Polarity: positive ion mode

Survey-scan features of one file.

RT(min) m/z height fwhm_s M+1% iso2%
0.72 151.036 1.2e2 4 - -
0.72 128.020 1.2e2 5 - -
0.72 231.922 1.1e2 4 - -
0.72 202.971 1.1e2 4 - -
0.72 299.897 1.0e2 4 - -
0.72 415.873 9.8e1 4 - -
0.72 701.783 9.5e1 4 - -
0.72 215.915 7.3e1 4 - -
0.73 140.961 2.7e2 4 - -
0.73 128.018 1.3e2 5 - -
0.73 702.789 7.2e1 4 - -
0.77 526.751 2.6e2 3 - -
0.77 710.648 1.6e2 3 - -
0.77 610.712 8.6e1 3 - -
0.78 542.723 1.0e3 4 - -
0.78 544.721 5.8e2 3 8 28
0.78 274.874 1.8e2 3 - -
0.78 442.791 1.8e2 4 - -
0.78 626.685 1.7e2 3 - -
0.78 528.746 1.2e2 2 - -
0.78 190.911 8.3e1 2 - -
0.78 444.787 7.4e1 3 - -
0.78 376.804 7.3e1 2 - -
0.79 716.604 4.6e2 2 - -
0.79 718.602 3.4e2 2 - -
0.79 800.563 3.0e2 3 - -
0.79 382.762 2.7e2 2 - -
0.79 802.560 2.3e2 3 - -
0.79 466.719 1.7e2 2 - -
0.79 290.842 3.4e3 4 5 35
0.79 206.878 1.9e3 2 - -
0.79 122.922 1.1e3 4 - -
0.79 208.883 6.6e2 3 - -
0.79 380.762 5.8e2 2 - -
0.79 460.763 3.9e2 4 - -
0.79 548.686 3.3e2 2 - -
0.79 634.643 3.2e2 4 - -
0.79 124.922 2.4e2 3 - -
0.79 806.528 2.2e2 2 - -
0.79 808.528 1.4e2 3 - -
0.79 636.641 1.1e2 3 - -
0.80 756.565 8.3e1 3 - -
0.82 112.895 7.0e2 2 - -
0.82 114.893 3.2e2 2 - -
0.83 185.032 3.1e2 2 - -
0.84 104.101 5.9e2 3 - -
0.84 174.893 2.1e2 6 - -
0.84 484.704 1.5e2 3 - -
0.84 105.110 7.1e1 3 - -
0.85 446.747 1.2e2 3 - -
0.85 130.047 3.8e2 4 9 -
0.85 102.054 1.1e2 3 - -
0.85 258.109 9.2e1 3 - -
0.86 148.057 5.0e2 4 - -
0.86 219.026 1.8e2 6 - -
0.87 147.075 2.0e2 4 - -
0.87 215.017 1.4e2 4 - -
0.90 456.117 1.9e2 3 - -
0.90 457.112 1.5e2 2 - -
0.91 293.058 9.4e2 2 - -
0.92 263.013 5.9e2 9 10 -
0.92 116.068 3.4e2 2 - -
0.92 1543.350 8.5e1 4 - -
0.93 261.035 1.1e2 2 - -
0.93 161.091 8.7e1 4 - -
0.94 348.066 8.8e2 3 - -
0.94 325.107 5.2e2 3 - -
0.94 335.060 4.4e2 2 - -
0.94 276.116 3.3e2 2 - -
0.94 490.172 3.0e2 3 - -
0.94 343.119 2.9e2 2 - -
0.94 1065.300 2.5e2 3 - -
0.94 127.037 2.2e2 3 - -
0.94 145.050 1.6e2 4 - -
0.94 325.038 1.4e2 2 - -
0.94 707.203 1.1e2 3 - -
0.94 1066.317 1.1e2 4 - -
0.94 163.060 1.0e2 4 - -
0.94 1032.293 1.0e2 2 - -
0.94 289.090 1.0e2 2 - -
0.94 489.192 9.7e1 3 - -
0.94 514.124 8.9e1 4 - -
0.94 1749.526 8.8e1 2 - -
0.94 885.246 8.2e1 2 - -
0.94 712.189 7.6e1 3 - -
0.94 690.184 7.1e1 2 - -
0.95 381.061 3.8e3 7 - -
0.95 382.070 1.3e3 5 - -
0.95 383.073 9.7e2 4 19 -
0.95 723.189 6.1e2 4 - -
0.95 365.100 4.4e2 5 - -
0.95 484.112 1.7e2 3 - -
0.95 738.145 1.3e2 3 69 -
0.95 503.205 8.4e1 3 - -
0.95 576.094 8.1e1 4 - -
0.96 366.109 8.7e1 4 - -
0.96 643.161 8.4e1 3 - -
0.96 1201.245 7.2e1 4 - -
0.96 797.124 9.3e1 4 - -
0.97 859.112 1.6e2 4 - -
0.98 517.002 2.2e2 6 - -
0.98 118.085 1.4e2 4 - -
0.99 277.028 1.2e2 6 - -
1.10 242.990 1.1e2 9 - -
1.32 118.085 1.5e2 3 8 -
1.33 348.063 9.0e2 2 14 -
1.33 277.029 1.1e2 3 - -
1.33 146.093 8.3e1 3 - -
1.33 136.060 6.2e1 3 - -
1.34 364.061 9.1e1 4 - -
1.36 185.007 7.7e1 6 - -
1.43 133.030 6.6e1 6 - -
1.44 150.057 1.1e2 6 10 -
1.51 169.012 1.1e2 8 - -
1.51 242.987 1.4e2 7 - -
1.51 227.015 9.4e1 7 - -
1.54 437.972 1.5e2 6 - -
1.54 139.002 1.5e2 8 7 -
1.54 438.976 1.2e2 7 - -
1.56 393.978 2.0e2 6 18 -
1.56 215.014 9.6e1 6 - -
1.56 129.017 1.6e2 7 - -
1.68 337.088 6.4e1 9 - -
1.78 123.041 4.6e2 6 - -
1.79 165.051 4.4e2 5 - -
1.79 166.057 7.3e1 5 13 -
1.80 643.165 2.6e2 4 29 15
1.80 514.127 9.2e1 3 - -
1.81 322.080 3.3e2 3 28 -
1.81 130.048 7.2e1 9 - -
1.82 330.057 9.3e1 4 - -
1.83 332.130 2.5e2 3 - -
1.83 113.034 6.7e1 4 - -
1.88 182.077 5.5e2 4 15 -
1.88 147.044 8.3e1 4 - -
1.89 165.052 3.8e2 4 - -
1.89 613.154 3.2e2 3 26 16
1.89 307.076 3.1e2 4 27 -
1.89 136.074 2.1e2 4 11 -
1.89 484.110 1.2e2 4 - -
1.89 346.052 1.1e2 4 - -
1.89 101.022 9.2e1 4 - -
1.89 308.080 8.0e1 4 - -
1.96 348.067 2.7e2 3 - -
1.97 132.098 3.3e2 3 12 -
1.99 136.060 3.3e2 3 7 -
2.00 269.104 3.2e2 4 - -
2.05 133.104 6.7e1 4 - -
2.05 132.097 5.1e2 3 - -
2.05 152.055 1.1e2 3 - -
2.13 334.156 9.9e1 2 - -
2.13 346.111 9.8e1 4 21 -
2.18 229.151 9.1e1 5 - -
2.22 158.960 6.2e1 11 10 -
2.27 335.128 7.6e1 3 - -
2.27 160.074 7.4e1 2 - -
2.33 158.960 6.4e1 5 - -
2.43 305.118 8.9e1 3 - -
2.49 158.961 7.7e1 12 - -
2.55 166.078 7.7e2 3 - -
2.55 120.075 6.5e2 2 - -
2.56 167.090 1.5e2 3 - -
2.56 121.084 1.2e2 4 - -
2.68 281.151 9.3e1 2 - -
2.71 220.116 2.7e2 2 - -
2.74 219.132 1.4e2 3 - -
2.82 158.961 7.9e1 35 - -
2.86 259.041 1.2e2 3 - -
2.86 219.047 1.1e2 3 - -
2.86 203.137 1.0e2 3 - -
2.86 233.148 8.0e1 2 - -
2.92 363.161 6.4e1 3 - -
2.93 474.167 4.4e2 3 21 -
2.94 319.135 1.5e2 4 - -
3.06 501.120 1.2e2 2 - -
3.09 235.144 1.2e2 4 - -
3.13 157.083 7.6e1 2 - -
3.15 448.190 4.7e2 3 28 -
3.15 158.960 7.1e1 4 - -
3.20 188.066 5.7e2 2 19 -
3.20 205.095 2.5e2 2 - -
3.23 307.169 9.4e1 3 - -
3.26 561.237 1.3e2 3 - -
3.30 359.225 6.5e1 3 - -
3.36 231.170 1.4e2 3 - -
3.47 787.218 7.0e1 3 - -
3.51 611.159 1.1e2 3 - -
3.56 347.129 2.2e2 3 - -
3.61 582.147 2.1e3 3 31 6
3.61 1161.287 1.9e2 2 - -
3.61 580.137 1.3e2 3 - -
3.61 613.129 1.1e2 3 36 -
3.61 1215.205 8.0e1 3 - -
3.64 693.076 6.7e1 4 35 -
3.64 436.172 6.6e1 9 - -
3.67 467.110 7.4e1 5 - -
3.68 449.107 9.8e1 3 34 -
3.75 158.961 8.6e1 48 - -
3.79 265.153 6.6e1 2 - -
3.81 580.134 1.8e2 3 - -
